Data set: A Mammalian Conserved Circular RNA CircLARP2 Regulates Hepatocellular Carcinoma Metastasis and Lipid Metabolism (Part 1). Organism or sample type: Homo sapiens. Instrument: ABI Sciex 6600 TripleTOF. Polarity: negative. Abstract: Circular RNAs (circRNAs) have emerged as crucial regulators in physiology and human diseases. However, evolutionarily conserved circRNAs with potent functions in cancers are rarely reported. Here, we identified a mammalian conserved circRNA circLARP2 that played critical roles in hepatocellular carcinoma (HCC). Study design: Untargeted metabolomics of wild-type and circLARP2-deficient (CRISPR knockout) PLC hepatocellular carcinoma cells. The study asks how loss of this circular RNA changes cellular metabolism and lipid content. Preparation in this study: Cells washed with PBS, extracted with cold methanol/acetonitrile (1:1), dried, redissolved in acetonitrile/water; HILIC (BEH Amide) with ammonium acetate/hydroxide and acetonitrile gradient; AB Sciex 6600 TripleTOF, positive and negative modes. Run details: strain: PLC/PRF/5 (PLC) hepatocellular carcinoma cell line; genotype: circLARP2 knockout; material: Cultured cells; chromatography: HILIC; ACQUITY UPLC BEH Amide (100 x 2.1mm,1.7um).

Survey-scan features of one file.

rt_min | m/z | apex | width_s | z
13.95 | 1011.6429 | 2.0e5 | 8 | 1
13.95 | 716.5273 | 1.2e5 | 13 | -
13.97 | 1194.8145 | 7.7e5 | 7 | 1
13.97 | 1057.6403 | 6.7e5 | 8 | 1
13.97 | 917.6528 | 5.5e5 | 9 | 1
13.97 | 985.6413 | 2.5e5 | 8 | -
13.97 | 634.6155 | 1.6e5 | 6 | -
13.97 | 834.6610 | 1.6e5 | 10 | -
13.97 | 957.6637 | 1.5e5 | 7 | -
13.97 | 778.6161 | 1.2e5 | 5 | 1
13.98 | 1063.6562 | 8.2e5 | 8 | 1
13.98 | 872.6391 | 3.3e5 | 22 | 1
13.98 | 1125.6270 | 3.0e5 | 8 | 1
13.98 | 954.7021 | 1.6e5 | 9 | -
13.98 | 1193.6183 | 1.6e5 | 6 | 1
13.98 | 987.6422 | 1.4e5 | 6 | -
13.98 | 1079.6330 | 1.3e5 | 5 | 1
13.98 | 1053.6276 | 1.3e5 | 6 | 1
13.98 | 1262.8025 | 1.3e5 | 5 | 1
13.98 | 1057.7483 | 1.3e5 | 10 | 1
13.98 | 872.5684 | 1.3e5 | 9 | -
13.98 | 1021.6883 | 1.0e5 | 4 | 1
14.00 | 654.6066 | 9.2e5 | 6 | 1
14.00 | 1131.6454 | 3.1e5 | 7 | 1
14.00 | 624.5958 | 2.6e5 | 6 | 1
14.00 | 256.9557 | 1.8e5 | 12 | -
14.00 | 608.6003 | 1.5e5 | 6 | 1
14.00 | 983.6788 | 1.2e5 | 10 | -
14.00 | 1199.6307 | 1.1e5 | 6 | 1
14.00 | 910.6947 | 1.1e5 | 7 | -
14.02 | 248.9614 | 6.9e5 | 11 | -
14.02 | 844.6897 | 5.0e5 | 7 | -
14.02 | 384.9369 | 2.2e5 | 9 | -
14.02 | 1046.7778 | 1.7e5 | 6 | -
14.02 | 831.5992 | 1.4e5 | 72 | -
14.02 | 288.9373 | 1.3e5 | 11 | -
14.02 | 798.6883 | 1.0e5 | 6 | -
14.04 | 316.9489 | 5.7e5 | 9 | -
14.04 | 1507.3190 | 4.3e5 | 8 | 1
14.04 | 894.6247 | 3.8e5 | 8 | 1
14.04 | 692.3074 | 2.5e5 | 8 | -
14.04 | 446.9074 | 1.5e5 | 8 | -
14.04 | 952.7457 | 1.5e5 | 11 | -
14.04 | 1575.3040 | 1.5e5 | 8 | 1
14.04 | 452.9245 | 1.1e5 | 8 | -
14.04 | 294.9542 | 1.1e5 | 9 | -
14.04 | 218.9827 | 1.1e5 | 8 | -
14.04 | 440.8903 | 1.1e5 | 10 | -
14.04 | 1084.7709 | 9.6e4 | 6 | -
14.05 | 736.6489 | 1.1e6 | 9 | 1
14.05 | 310.9321 | 5.2e5 | 11 | -
14.05 | 791.5400 | 4.8e5 | 8 | 1
14.05 | 771.6446 | 4.3e5 | 7 | 1
14.05 | 378.9197 | 3.6e5 | 10 | -
14.05 | 987.7570 | 3.1e5 | 7 | -
14.05 | 1100.7478 | 3.0e5 | 6 | 1
14.05 | 1408.2338 | 2.0e5 | 5 | -
14.05 | 762.5842 | 1.5e5 | 5 | -
14.05 | 790.6002 | 1.4e5 | 79 | -
14.05 | 726.5435 | 1.4e5 | 6 | -
14.05 | 962.6124 | 1.4e5 | 5 | -
14.07 | 806.6000 | 7.1e5 | 8 | 1
14.07 | 1330.2185 | 5.2e5 | 6 | 1
14.07 | 731.6322 | 4.6e5 | 9 | 1
14.07 | 304.9150 | 4.1e5 | 11 | -
14.07 | 984.7471 | 3.9e5 | 8 | 1
14.07 | 390.3756 | 3.7e5 | 7 | -
14.07 | 1409.2375 | 3.4e5 | 4 | -
14.07 | 828.5981 | 2.4e5 | 6 | 1
14.07 | 832.6103 | 2.1e5 | 86 | -
14.07 | 822.5786 | 2.0e5 | 6 | 1
14.07 | 1474.2610 | 1.3e5 | 4 | -
14.09 | 836.7020 | 9.5e5 | 7 | 1
14.09 | 974.7547 | 8.8e5 | 7 | 1
14.09 | 950.6958 | 7.5e5 | 6 | 1
14.09 | 1088.7479 | 7.3e5 | 6 | 1
14.09 | 774.5305 | 6.9e5 | 9 | 1
14.09 | 692.9546 | 6.1e5 | 8 | 1
14.09 | 1411.9096 | 5.4e5 | 7 | 1
14.09 | 1479.8962 | 2.0e5 | 6 | 1
14.09 | 1018.6827 | 1.8e5 | 5 | -
14.09 | 853.6557 | 1.3e5 | 5 | -
14.09 | 1011.7685 | 1.1e5 | 13 | -
14.09 | 372.9027 | 1.1e5 | 9 | -
14.09 | 754.6579 | 1.1e5 | 15 | -
14.09 | 744.5906 | 9.5e4 | 5 | -
14.11 | 868.6082 | 3.3e5 | 8 | 1
14.11 | 876.6501 | 2.5e5 | 7 | 1
14.11 | 1156.7351 | 2.4e5 | 5 | 1
14.11 | 722.6339 | 1.6e5 | 10 | -
14.11 | 1304.2023 | 1.6e5 | 4 | -
14.11 | 734.6326 | 1.1e5 | 9 | -
14.12 | 650.6112 | 1.1e6 | 8 | 1
14.12 | 1314.2280 | 7.3e5 | 6 | 1
14.12 | 1504.3158 | 4.7e5 | 6 | 1
14.12 | 796.6277 | 2.0e5 | 15 | -
14.12 | 666.2772 | 1.9e5 | 9 | -
14.12 | 364.3597 | 1.7e5 | 8 | -
14.14 | 770.6106 | 3.6e5 | 12 | 1
14.14 | 994.6749 | 3.2e5 | 11 | -
14.14 | 918.6228 | 3.1e5 | 7 | 1
14.14 | 878.6701 | 2.4e5 | 9 | 1
14.14 | 856.2100 | 1.9e5 | 9 | -
14.14 | 666.3055 | 1.8e5 | 7 | -
14.14 | 1365.9033 | 1.4e5 | 6 | -
14.14 | 742.5420 | 1.1e5 | 38 | -
14.16 | 680.6228 | 1.2e6 | 8 | 1
14.16 | 857.1538 | 4.8e5 | 7 | 1
14.16 | 888.7264 | 2.9e5 | 11 | -
14.16 | 1010.7641 | 1.7e5 | 13 | -
14.16 | 908.6581 | 1.7e5 | 10 | -
14.16 | 245.9843 | 1.2e5 | 15 | -
14.16 | 724.6486 | 1.1e5 | 20 | -
14.16 | 1023.5955 | 1.1e5 | 7 | -
14.16 | 818.6323 | 1.0e5 | 23 | -
14.17 | 1736.3723 | 1.1e6 | 7 | 1
14.17 | 1478.3005 | 7.5e5 | 5 | 1
14.17 | 986.6506 | 7.0e5 | 9 | 1
14.17 | 940.6517 | 6.0e5 | 9 | 1
14.17 | 780.5849 | 5.8e5 | 7 | 1
14.17 | 711.6377 | 4.1e5 | 4 | -
14.17 | 1288.2170 | 3.1e5 | 8 | 1
14.17 | 705.6181 | 3.0e5 | 7 | 1
14.17 | 1685.3971 | 2.5e5 | 6 | 1
14.17 | 833.6152 | 1.2e5 | 47 | -
14.17 | 1727.3466 | 1.2e5 | 6 | -
14.19 | 1622.3772 | 9.1e5 | 5 | 1
14.19 | 895.7032 | 5.2e5 | 6 | 1
14.19 | 748.5123 | 5.1e5 | 6 | 1
14.19 | 696.6158 | 3.5e5 | 5 | 1
14.19 | 1658.3552 | 3.2e5 | 6 | 1
14.19 | 938.6002 | 2.5e5 | 6 | -
14.19 | 672.6331 | 2.2e5 | 6 | -
14.19 | 708.6119 | 1.7e5 | 12 | -
14.19 | 700.5318 | 1.3e5 | 56 | -
14.19 | 735.6317 | 1.2e5 | 6 | -
14.21 | 970.6728 | 4.5e5 | 7 | 1
14.21 | 955.6080 | 3.4e5 | 9 | 1
14.21 | 856.2534 | 3.2e5 | 7 | -
14.21 | 1741.3846 | 3.1e5 | 5 | 1
14.21 | 682.6332 | 3.0e5 | 8 | -
14.21 | 914.6468 | 3.0e5 | 11 | 1
14.21 | 233.1551 | 1.4e5 | 40 | -
14.22 | 1008.6371 | 2.9e5 | 11 | 1
14.22 | 663.5374 | 2.8e5 | 6 | 1
14.22 | 1054.6386 | 2.5e5 | 9 | 1
14.22 | 978.7554 | 1.7e5 | 19 | -
14.22 | 392.3910 | 1.2e5 | 10 | -
14.24 | 801.6879 | 1.0e6 | 9 | 1
14.24 | 728.6436 | 2.7e5 | 12 | 1
14.24 | 948.7118 | 1.8e5 | 7 | 1
14.24 | 1076.6220 | 1.7e5 | 11 | -
14.24 | 982.6371 | 1.5e5 | 6 | -
14.24 | 654.6054 | 1.1e5 | 6 | -
14.26 | 736.6492 | 7.8e5 | 8 | -
14.26 | 1100.7456 | 3.9e5 | 6 | 1
14.26 | 1060.6555 | 3.1e5 | 12 | 1
14.26 | 775.5319 | 2.3e5 | 7 | -
14.26 | 851.6817 | 2.2e5 | 8 | -
14.26 | 732.6355 | 1.6e5 | 7 | -
14.26 | 1168.7356 | 1.3e5 | 4 | 1
14.26 | 828.5974 | 1.2e5 | 6 | -
14.26 | 1128.6443 | 1.2e5 | 6 | -
14.27 | 710.6150 | 1.2e6 | 8 | 1
14.27 | 685.5943 | 9.0e5 | 8 | -
14.27 | 898.6938 | 8.3e5 | 12 | 1
14.27 | 997.6855 | 6.6e5 | 8 | 1
14.27 | 928.7013 | 5.9e5 | 11 | -
14.27 | 698.6327 | 5.7e5 | 7 | 1
14.27 | 1340.2451 | 3.4e5 | 5 | 1
14.27 | 991.6669 | 2.1e5 | 6 | -
14.27 | 876.6755 | 1.5e5 | 9 | 1
14.27 | 988.7666 | 1.5e5 | 20 | -
14.27 | 966.6781 | 1.4e5 | 6 | 1
14.27 | 919.6692 | 1.4e5 | 7 | -
14.27 | 1059.6568 | 1.3e5 | 6 | -
14.27 | 1509.3324 | 1.2e5 | 4 | -
14.29 | 791.5395 | 2.4e5 | 7 | 1
14.29 | 1065.6739 | 2.0e5 | 8 | 1
14.29 | 1330.2178 | 1.5e5 | 6 | 1
14.29 | 1133.6604 | 1.2e5 | 6 | -
14.29 | 726.5438 | 1.1e5 | 8 | -
14.31 | 1249.8560 | 6.6e5 | 7 | 1
14.31 | 1203.8511 | 2.9e5 | 7 | 1
14.31 | 996.6761 | 1.5e5 | 21 | -
14.31 | 772.6236 | 1.0e5 | 5 | -
14.31 | 1063.6602 | 1.0e5 | 22 | 1
14.33 | 902.6879 | 5.9e5 | 12 | 1
14.33 | 1317.8438 | 1.9e5 | 7 | 1
14.33 | 983.7346 | 1.3e5 | 9 | 1
14.34 | 1071.6580 | 1.4e5 | 10 | 1
14.34 | 1139.6476 | 1.2e5 | 8 | 1
14.36 | 1009.6876 | 6.2e5 | 11 | 1
14.36 | 1003.6703 | 1.9e5 | 8 | 1
14.36 | 863.6793 | 1.8e5 | 14 | 1
14.36 | 1145.6642 | 1.4e5 | 8 | 1
14.36 | 230.9564 | 1.3e5 | 51 | -
14.38 | 960.7467 | 4.4e5 | 8 | 1
14.38 | 1077.6758 | 2.8e5 | 11 | 1
14.40 | 986.7591 | 6.0e5 | 20 | 1
